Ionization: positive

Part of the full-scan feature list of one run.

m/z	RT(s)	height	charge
142.984	863	1.4e1	-
101.074	863	4.0e1	-
158.968	864	2.9e1	-
138.983	864	1.1e1	-
650.708	864	1.1e1	-
285.884	865	1.0e1	-
505.433	865	1.2e1	-
673.669	865	9.1e0	-
597.614	865	8.1e0	-
112.515	866	3.7e1	-
616.563	866	2.1e1	-
196.010	866	1.6e1	-
139.992	866	6.5e1	-
183.969	867	2.6e1	-
440.421	867	2.0e1	-
586.539	867	1.2e1	-
110.020	868	5.4e1	-
313.893	868	1.7e1	-
626.545	869	9.1e0	-
158.965	869	3.1e1	-
512.510	870	3.1e1	-
125.978	870	1.0e1	-
144.982	870	3.1e1	-
648.641	870	2.1e1	-
111.524	871	7.2e1	-
580.582	871	4.1e1	-
615.650	871	6.1e0	-
114.020	871	1.1e1	-
628.544	871	9.1e0	-
140.999	872	4.9e1	-
224.983	872	2.4e1	-
610.609	872	2.3e1	-
112.516	872	5.0e1	-
154.966	872	2.3e1	-
183.966	872	2.3e1	-
113.962	872	1.3e1	-
140.954	872	9.7e0	-
552.551	873	4.4e1	-
624.612	874	1.9e1	-
139.987	874	5.8e1	-
662.670	874	2.4e1	-
165.986	874	1.3e1	-
632.604	875	2.8e1	-
115.967	875	1.2e1	-
144.983	875	2.4e1	-
636.619	876	3.3e1	-
100.008	876	1.7e1	-
140.993	877	5.8e1	-
101.012	878	9.1e0	-
550.531	878	5.2e1	-
534.518	878	4.9e1	-
245.880	878	2.2e1	-
100.015	878	1.6e1	-
457.309	878	1.3e1	-
188.984	879	1.0e1	-
674.686	880	1.6e1	-
506.471	880	5.1e1	-
562.516	881	4.3e1	-
113.965	881	1.5e1	-
139.992	881	6.2e1	-
101.073	881	4.8e1	-
484.486	881	3.5e1	-
145.958	881	2.7e1	-
582.588	882	4.3e1	-
112.517	882	4.8e1	-
593.537	882	1.7e1	-
561.523	882	1.3e1	-
656.609	883	2.1e1	-
183.967	883	2.0e1	-
605.646	883	1.2e1	-
550.522	884	5.5e1	-
588.538	884	3.7e1	-
652.677	884	1.8e1	-
542.459	884	1.4e1	-
144.985	884	3.1e1	-
158.957	884	2.0e1	-
666.653	884	1.8e1	-
114.025	885	1.1e1	-
646.623	886	3.6e1	-
650.650	886	3.1e1	-
539.532	886	2.1e1	-
110.018	886	5.2e1	-
506.468	886	4.5e1	-
556.560	886	2.8e1	-
494.478	887	6.0e1	-
224.998	887	2.8e1	-
502.403	887	1.8e1	-
631.630	887	1.5e1	-
536.529	887	7.0e1	-
112.521	887	4.9e1	-
521.483	887	2.7e1	-
677.699	888	1.1e1	-
566.567	889	5.9e1	-
144.979	889	2.3e1	-
413.304	889	1.8e1	-
241.881	889	3.7e1	-
114.019	889	1.5e1	-
112.517	890	4.6e1	-
532.467	890	4.4e1	-
464.428	890	2.3e1	-
